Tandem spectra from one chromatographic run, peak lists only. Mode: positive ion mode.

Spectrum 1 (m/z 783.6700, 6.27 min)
strong (>30%): 185.075 184.073
medium (5-30%): 781.078 184.961 125.000
weak (<5%): 497.343 496.340 86.097

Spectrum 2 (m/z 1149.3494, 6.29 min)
strong (>30%): 782.569 781.555 780.553 758.571
medium (5-30%): 1149.344 759.569 184.072
weak (<5%): 783.577 760.574 721.478

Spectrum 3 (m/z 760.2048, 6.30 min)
strong (>30%): 185.076 184.073
medium (5-30%): 186.077 125.000
weak (<5%): 758.149 757.151 497.345 86.097

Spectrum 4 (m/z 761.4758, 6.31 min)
strong (>30%): 186.078 185.076 184.073
medium (5-30%): 759.152 187.081
weak (<5%): 124.999

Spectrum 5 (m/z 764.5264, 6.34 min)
strong (>30%): 764.530 623.504 579.535
weak (<5%): 340.284

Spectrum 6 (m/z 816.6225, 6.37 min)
strong (>30%): 758.571
medium (5-30%): 808.585 184.073
weak (<5%): 809.591 807.575 806.573

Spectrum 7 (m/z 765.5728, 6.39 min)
strong (>30%): 580.539
medium (5-30%): 624.508 579.534

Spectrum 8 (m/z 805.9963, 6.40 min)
strong (>30%): 786.590 785.591 784.586 184.073
medium (5-30%): 747.498 623.503
weak (<5%): 747.570 746.489 622.490 601.523

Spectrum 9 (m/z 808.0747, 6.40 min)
strong (>30%): 184.073
medium (5-30%): 806.565 806.008 784.588
weak (<5%): 808.072 785.591 748.497 624.504 522.358 124.999

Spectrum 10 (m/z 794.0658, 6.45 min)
strong (>30%): 786.593 785.591 784.586 184.073
weak (<5%): 787.600 780.556 185.076

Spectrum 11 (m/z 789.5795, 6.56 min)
strong (>30%): 784.586 772.582 731.608 730.493 184.073
medium (5-30%): 734.570 606.505 606.484 604.536 185.078

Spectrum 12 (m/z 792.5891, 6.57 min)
strong (>30%): 792.591 734.571
medium (5-30%): 184.073
weak (<5%): 790.062 651.536

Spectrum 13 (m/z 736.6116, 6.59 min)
strong (>30%): 185.076 184.073
medium (5-30%): 734.232 186.078
weak (<5%): 125.000

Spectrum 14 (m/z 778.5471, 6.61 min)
strong (>30%): 778.548 637.518 579.533
weak (<5%): 772.581 766.583 766.558 734.564 609.539 508.316 184.072

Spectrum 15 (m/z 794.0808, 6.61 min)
strong (>30%): 760.581 735.573 184.073
medium (5-30%): 785.587 784.577 736.582 735.487 734.568 611.498 185.075

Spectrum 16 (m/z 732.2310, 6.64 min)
strong (>30%): 184.073
medium (5-30%): 185.077
weak (<5%): 714.595 591.537 124.999

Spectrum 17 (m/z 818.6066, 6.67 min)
strong (>30%): 818.614 760.588
medium (5-30%): 184.073

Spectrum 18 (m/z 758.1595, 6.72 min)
strong (>30%): 184.073
weak (<5%): 740.612 185.077 124.999

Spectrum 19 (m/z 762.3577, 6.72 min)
strong (>30%): 185.076 184.073
medium (5-30%): 760.157 186.078 125.000
weak (<5%): 86.097

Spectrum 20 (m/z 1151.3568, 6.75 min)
strong (>30%): 782.572 760.582
medium (5-30%): 1151.353 782.530 761.583 760.560
weak (<5%): 783.553 761.554 599.490 184.076

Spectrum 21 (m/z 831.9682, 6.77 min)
strong (>30%): 811.600 810.603 184.073
medium (5-30%): 812.608 185.076
weak (<5%): 808.592 806.582 786.609 773.509 649.525

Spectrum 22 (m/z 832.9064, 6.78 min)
strong (>30%): 773.509 649.517
medium (5-30%): 813.618 812.612 811.606 810.603 809.591 808.585 627.539 184.073

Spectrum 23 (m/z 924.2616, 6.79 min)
strong (>30%): 445.120 429.091 371.101 355.070
medium (5-30%): 889.248 889.218 837.612 835.607 341.018 281.049

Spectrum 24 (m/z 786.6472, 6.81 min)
strong (>30%): 184.073
medium (5-30%): 784.096 524.372 184.962 125.000
weak (<5%): 603.535 502.330 185.168 184.856 86.097

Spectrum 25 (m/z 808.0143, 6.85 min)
strong (>30%): 788.604 787.604 786.601 184.072
medium (5-30%): 749.505
weak (<5%): 625.518 185.075

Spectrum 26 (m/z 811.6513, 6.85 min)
strong (>30%): 185.075 184.073
medium (5-30%): 809.020 525.376 184.961 184.857 125.000
weak (<5%): 524.372 86.097

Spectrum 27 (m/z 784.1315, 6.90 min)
strong (>30%): 184.072
medium (5-30%): 185.075
weak (<5%): 369.347 124.998

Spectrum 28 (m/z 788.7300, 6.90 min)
strong (>30%): 186.077 185.075 184.072
medium (5-30%): 786.094 125.000
weak (<5%): 526.376 525.373 86.097

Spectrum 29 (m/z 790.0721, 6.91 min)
strong (>30%): 185.076 184.073
medium (5-30%): 186.077
weak (<5%): 787.096 187.080 124.999

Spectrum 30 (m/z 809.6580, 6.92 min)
strong (>30%): 750.513 626.519 184.073
medium (5-30%): 786.602 749.513 625.518 604.539
weak (<5%): 807.031 791.644 146.981

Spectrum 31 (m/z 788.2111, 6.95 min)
strong (>30%): 185.076 184.073
medium (5-30%): 186.077
weak (<5%): 786.093 785.093 124.999 86.097

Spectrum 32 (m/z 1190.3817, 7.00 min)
strong (>30%): 1190.364 808.573 786.611
medium (5-30%): 813.629 812.620 787.606 782.548 774.579 747.606 746.609

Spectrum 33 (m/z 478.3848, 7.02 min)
strong (>30%): 478.392 88.114
medium (5-30%): 443.270 377.123
weak (<5%): 167.992

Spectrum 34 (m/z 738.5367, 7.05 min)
strong (>30%): 738.546
medium (5-30%): 597.546 597.519 378.272 361.275
weak (<5%): 720.552 484.311 484.283 293.289 203.177

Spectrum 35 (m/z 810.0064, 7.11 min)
strong (>30%): 784.583 184.073
medium (5-30%): 785.585 626.521
weak (<5%): 808.032 776.536 775.520 750.509 725.510 651.535

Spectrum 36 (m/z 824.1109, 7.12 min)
strong (>30%): 184.073
medium (5-30%): 824.112 813.618 812.613
weak (<5%): 821.984 776.533 775.526 651.532 185.075 124.999

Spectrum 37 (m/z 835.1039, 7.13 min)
strong (>30%): 835.099 776.528 775.526 652.537 651.532 184.072
medium (5-30%): 812.620 630.556 629.552 146.981

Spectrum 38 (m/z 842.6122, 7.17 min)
strong (>30%): 786.597
medium (5-30%): 784.579 783.532 782.622 680.620 662.612 184.074
weak (<5%): 825.459 659.558 659.510

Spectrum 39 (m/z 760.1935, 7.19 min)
strong (>30%): 184.073
medium (5-30%): 185.076
weak (<5%): 742.630 124.999 86.097

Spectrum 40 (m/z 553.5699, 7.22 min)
strong (>30%): 535.528 265.272 264.269
medium (5-30%): 517.518 505.518 283.283 282.280 253.272 252.269
weak (<5%): 271.282

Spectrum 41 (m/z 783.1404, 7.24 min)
strong (>30%): 184.073
medium (5-30%): 760.606 642.571 642.543 641.574 599.558 185.077
weak (<5%): 781.054 762.584 641.546

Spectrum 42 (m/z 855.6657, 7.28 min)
strong (>30%): 855.667 797.628
medium (5-30%): 811.691 796.613 795.638 184.075
weak (<5%): 811.604 797.581 795.445 720.550

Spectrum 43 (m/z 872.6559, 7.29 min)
strong (>30%): 872.655 814.634
medium (5-30%): 789.623 785.653 184.073
weak (<5%): 813.652 812.509 788.622 185.072

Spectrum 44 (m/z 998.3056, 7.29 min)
strong (>30%): 998.294
medium (5-30%): 963.239 720.548 579.537 445.120 429.090 371.101 355.069 281.051
weak (<5%): 503.105

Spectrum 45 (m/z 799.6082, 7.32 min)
strong (>30%): 788.614 184.074
medium (5-30%): 764.506 751.535 392.286 185.077
weak (<5%): 765.533 627.548 627.523 605.542

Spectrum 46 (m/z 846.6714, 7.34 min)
strong (>30%): 846.664 788.618
medium (5-30%): 184.074

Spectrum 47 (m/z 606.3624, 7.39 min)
strong (>30%): 550.257 336.181 335.177 280.118 279.115 272.210 271.206 223.052
medium (5-30%): 494.194 224.055

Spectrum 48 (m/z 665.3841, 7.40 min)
strong (>30%): 623.325 567.267
medium (5-30%): 605.317 511.202 361.097 279.115 215.141
weak (<5%): 271.207 241.064 177.091

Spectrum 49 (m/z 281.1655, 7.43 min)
strong (>30%): 151.027 150.025 149.023
medium (5-30%): 281.163 207.091 206.090
weak (<5%): 205.090 123.030 122.028 121.028

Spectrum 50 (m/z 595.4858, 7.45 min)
strong (>30%): 595.490 577.577
medium (5-30%): 559.597 559.554 317.111 265.271 264.273 59.063
weak (<5%): 547.553 429.361

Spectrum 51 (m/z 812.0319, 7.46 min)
strong (>30%): 184.073
weak (<5%): 793.661 752.536 185.076 124.999

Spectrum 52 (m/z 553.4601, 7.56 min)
strong (>30%): 535.528 369.349
medium (5-30%): 553.458 517.521 495.251 265.273 264.268
weak (<5%): 505.523 477.246 282.276

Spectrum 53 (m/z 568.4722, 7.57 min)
strong (>30%): 568.477 369.353
medium (5-30%): 551.450 183.101
weak (<5%): 551.482 550.554 229.202 165.089 161.130 147.113

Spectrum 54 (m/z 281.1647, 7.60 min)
strong (>30%): 151.027 150.026 149.023
medium (5-30%): 281.163 207.091 206.087
weak (<5%): 205.079 123.035 122.030 121.030

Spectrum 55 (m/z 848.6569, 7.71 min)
strong (>30%): 848.660 790.635
medium (5-30%): 184.073

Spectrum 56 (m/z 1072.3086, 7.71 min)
strong (>30%): 1072.311
medium (5-30%): 1037.260 445.126 429.091 371.104 355.072
weak (<5%): 1037.220 519.126 341.018 281.052

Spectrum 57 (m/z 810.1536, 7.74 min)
strong (>30%): 751.579 750.574 627.586 626.580
medium (5-30%): 810.153 184.072

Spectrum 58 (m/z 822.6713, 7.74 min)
strong (>30%): 809.654
medium (5-30%): 810.652 776.593 763.576 750.577 652.600 626.586 184.073
weak (<5%): 820.059 639.576

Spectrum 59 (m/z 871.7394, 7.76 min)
strong (>30%): 813.685
medium (5-30%): 871.739 184.073
weak (<5%): 811.658

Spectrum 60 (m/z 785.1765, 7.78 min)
strong (>30%): 644.602 643.599 184.074
medium (5-30%): 783.108 642.599 623.602 622.634 602.532 185.078
weak (<5%): 726.502

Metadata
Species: Mus musculus
Study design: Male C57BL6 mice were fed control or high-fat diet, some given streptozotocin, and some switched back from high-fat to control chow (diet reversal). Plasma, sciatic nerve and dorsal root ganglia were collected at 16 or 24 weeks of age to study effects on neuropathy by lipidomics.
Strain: C57BL/6
Time: 24 weeks of age
Treatment: high-fat diet
Material: plasma
Dataset: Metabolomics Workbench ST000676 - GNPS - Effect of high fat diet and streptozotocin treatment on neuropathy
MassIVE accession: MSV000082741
